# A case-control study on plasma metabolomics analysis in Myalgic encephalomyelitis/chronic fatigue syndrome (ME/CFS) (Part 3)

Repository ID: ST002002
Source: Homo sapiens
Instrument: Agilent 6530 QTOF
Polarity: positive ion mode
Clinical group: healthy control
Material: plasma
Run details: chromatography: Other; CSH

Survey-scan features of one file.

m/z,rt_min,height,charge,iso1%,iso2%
970.863,11.00,2.3e3,-,-,-
242.123,11.01,2.8e3,-,-,-
254.824,11.01,2.8e3,-,-,-
900.836,11.01,2.5e3,-,-,-
838.786,11.02,9.4e3,1,67,21
908.854,11.02,7.4e3,-,-,-
910.861,11.02,4.8e3,-,-,-
950.898,11.02,4.5e3,-,-,-
368.273,11.02,2.9e3,-,-,-
272.261,11.02,2.5e3,-,-,-
938.905,11.02,8.0e3,-,-,-
873.833,11.02,3.6e3,-,-,-
196.866,11.02,2.6e3,-,-,-
663.457,11.03,3.2e3,-,-,-
912.880,11.04,1.1e4,1,40,15
302.145,11.04,3.3e3,-,-,-
283.265,11.04,2.5e3,-,-,-
165.116,11.04,2.4e3,-,-,-
200.075,11.04,2.4e3,-,-,-
895.783,11.05,9.2e3,-,-,-
952.912,11.05,5.3e3,-,-,-
860.804,11.05,4.6e3,1,54,-
951.901,11.05,3.0e3,-,-,-
254.242,11.05,2.9e3,-,-,-
314.778,11.06,2.4e3,-,-,-
916.832,11.07,8.6e3,-,-,-
238.209,11.07,4.6e3,-,-,-
199.173,11.07,3.6e3,-,-,-
944.880,11.07,3.1e3,-,-,-
951.912,11.07,2.8e3,-,-,-
230.143,11.07,2.6e3,-,-,-
566.944,11.07,4.2e3,-,-,-
907.827,11.07,2.8e3,-,-,-
159.028,11.07,2.6e3,-,-,-
1024.928,11.07,2.4e3,-,-,-
945.869,11.07,2.3e3,-,-,-
188.057,11.08,4.4e3,-,-,-
198.861,11.08,3.0e3,-,-,-
134.104,11.08,3.0e3,-,-,-
520.884,11.10,4.5e3,-,-,-
521.890,11.10,2.6e3,-,-,-
547.928,11.12,9.5e3,1,42,-
955.865,11.12,5.7e3,-,-,-
666.620,11.12,3.4e3,1,56,-
205.187,11.12,3.0e3,-,-,-
467.252,11.12,2.3e3,-,-,-
187.060,11.12,7.1e3,-,-,-
740.723,11.12,2.5e3,-,-,-
726.706,11.12,2.3e3,-,-,-
269.253,11.15,3.3e3,-,-,-
924.005,11.15,3.0e3,-,-,-
250.986,11.15,2.7e3,-,-,-
267.255,11.16,7.0e3,-,-,-
236.167,11.16,4.5e3,-,-,-
954.853,11.16,3.8e3,-,-,-
252.226,11.16,3.7e3,-,-,-
165.115,11.16,2.4e3,-,-,-
1012.924,11.17,2.5e3,1,77,-
544.922,11.17,2.5e3,-,-,-
352.108,11.17,2.5e3,-,-,-
135.084,11.18,6.3e3,-,-,-
195.123,11.18,4.8e3,-,-,-
214.089,11.18,2.8e3,-,-,-
955.849,11.19,3.5e3,-,-,-
230.138,11.19,2.5e3,-,-,-
209.235,11.19,2.3e3,-,-,-
275.275,11.20,3.8e3,-,-,-
134.098,11.21,2.5e3,-,-,-
300.149,11.22,5.3e3,-,-,-
882.830,11.22,5.8e3,-,-,-
900.762,11.22,3.4e3,1,62,-
159.027,11.22,2.6e3,-,-,-
178.123,11.22,2.3e3,-,-,-
941.728,11.23,3.9e3,-,-,-
258.100,11.24,2.7e3,-,-,-
200.074,11.24,2.6e3,-,-,-
967.748,11.25,3.5e3,-,-,-
945.858,11.25,3.2e3,-,-,-
857.756,11.26,7.0e3,1,65,-
894.847,11.26,5.4e3,1,62,-
778.600,11.26,2.6e3,-,-,-
165.113,11.26,2.5e3,-,-,-
956.861,11.27,6.5e3,1,93,-
899.747,11.27,6.2e3,-,-,-
464.373,11.27,5.7e3,-,-,-
238.211,11.27,4.2e3,-,-,-
919.846,11.27,3.9e3,-,-,-
982.875,11.27,2.6e3,-,-,-
969.756,11.27,2.5e3,-,-,-
275.277,11.27,2.5e3,-,-,-
1014.940,11.27,6.1e3,1,94,43
925.764,11.27,6.0e3,1,63,35
957.858,11.27,5.4e3,1,78,-
228.105,11.27,5.0e3,-,-,-
545.935,11.27,2.7e3,-,-,-
942.729,11.27,2.5e3,-,-,-
134.098,11.27,2.3e3,-,-,-
508.865,11.29,3.0e3,-,-,-
303.306,11.32,3.0e3,-,-,-
314.779,11.32,2.8e3,-,-,-
303.310,11.33,3.3e3,-,-,-
254.243,11.34,4.0e3,-,-,-
664.454,11.34,2.8e3,-,-,-
748.038,11.34,2.8e3,-,-,-
281.167,11.34,2.6e3,-,-,-
390.282,11.35,2.9e3,-,-,-
727.639,11.36,5.0e3,-,-,-
300.287,11.36,4.7e3,-,-,-
778.737,11.37,7.2e3,1,63,28
749.694,11.37,5.6e3,-,-,-
352.246,11.37,5.1e3,-,-,-
946.890,11.37,5.1e3,-,-,-
740.729,11.37,4.7e3,-,-,-
864.821,11.37,3.0e3,-,-,-
283.261,11.37,2.7e3,-,-,-
726.707,11.37,2.5e3,-,-,-
712.692,11.37,2.3e3,-,-,-
750.692,11.37,6.7e3,-,-,-
435.320,11.37,4.6e3,-,-,-
697.659,11.37,2.3e3,1,66,-
764.724,11.38,6.3e3,1,62,-
754.737,11.38,4.5e3,-,-,-
728.642,11.38,3.3e3,-,-,-
876.795,11.38,3.2e3,-,-,-
670.646,11.38,2.6e3,-,-,-
908.868,11.38,2.5e3,-,-,-
666.613,11.38,2.3e3,-,-,-
920.878,11.39,4.4e3,-,-,-
808.779,11.39,4.3e3,-,-,-
907.877,11.39,4.2e3,-,-,-
381.285,11.39,4.2e3,-,-,-
195.125,11.39,3.5e3,-,-,-
254.824,11.39,3.3e3,-,-,-
159.030,11.39,3.0e3,-,-,-
837.805,11.39,2.9e3,-,-,-
741.730,11.39,2.8e3,-,-,-
524.881,11.39,2.8e3,-,-,-
862.819,11.40,6.1e3,1,82,-
866.817,11.40,5.5e3,1,65,-
194.120,11.40,3.8e3,-,-,-
508.864,11.40,2.5e3,-,-,-
314.778,11.41,2.4e3,-,-,-
532.901,11.42,6.4e3,-,-,-
836.801,11.42,4.6e3,-,-,-
238.211,11.42,3.6e3,-,-,-
352.108,11.42,3.2e3,-,-,-
751.702,11.42,2.7e3,-,-,-
323.193,11.42,2.5e3,-,-,-
254.821,11.42,2.4e3,-,-,-
918.851,11.42,5.2e3,-,-,-
242.122,11.42,3.6e3,-,-,-
414.273,11.42,2.9e3,-,-,-
536.911,11.42,2.4e3,-,-,-
944.859,11.44,2.3e3,-,-,-
338.092,11.45,5.0e3,-,-,-
300.144,11.45,4.4e3,-,-,-
199.174,11.45,3.9e3,-,-,-
256.820,11.45,3.4e3,-,-,-
196.864,11.45,3.2e3,-,-,-
750.703,11.45,2.5e3,-,-,-
502.825,11.45,2.4e3,-,-,-
521.891,11.46,2.7e3,-,-,-
275.274,11.47,2.5e3,-,-,-
536.909,11.49,2.9e3,-,-,-
249.250,11.49,2.6e3,-,-,-
269.252,11.49,2.6e3,-,-,-
453.228,11.50,8.0e3,-,-,-
242.224,11.50,5.7e3,-,-,-
592.954,11.50,4.3e3,-,-,-
533.905,11.50,3.4e3,-,-,-
258.100,11.50,3.3e3,-,-,-
254.826,11.50,2.8e3,-,-,-
250.987,11.50,2.6e3,-,-,-
390.285,11.51,2.3e3,-,-,-
252.227,11.51,4.3e3,-,-,-
230.139,11.51,3.8e3,-,-,-
138.127,11.52,4.2e3,-,-,-
194.118,11.52,3.3e3,-,-,-
524.884,11.52,2.5e3,-,-,-
269.246,11.54,3.1e3,-,-,-
426.200,11.55,5.8e3,-,-,-
748.038,11.55,2.4e3,-,-,-
236.167,11.56,4.7e3,-,-,-
502.819,11.57,2.3e3,-,-,-
256.818,11.58,3.9e3,-,-,-
275.272,11.58,3.4e3,-,-,-
199.173,11.59,3.8e3,-,-,-
393.281,11.59,2.4e3,-,-,-
909.855,11.60,5.7e3,-,-,-
948.892,11.60,5.5e3,1,85,-
962.906,11.60,5.0e3,-,-,-
937.876,11.60,3.3e3,-,-,-
390.282,11.60,3.0e3,-,-,-
923.873,11.60,2.8e3,-,-,-
303.310,11.60,2.7e3,-,-,-
1016.953,11.61,6.6e3,1,60,26
959.884,11.61,4.8e3,-,-,-
1002.938,11.61,7.1e3,1,93,43
911.804,11.61,6.3e3,1,63,28
450.355,11.61,2.5e3,-,-,-
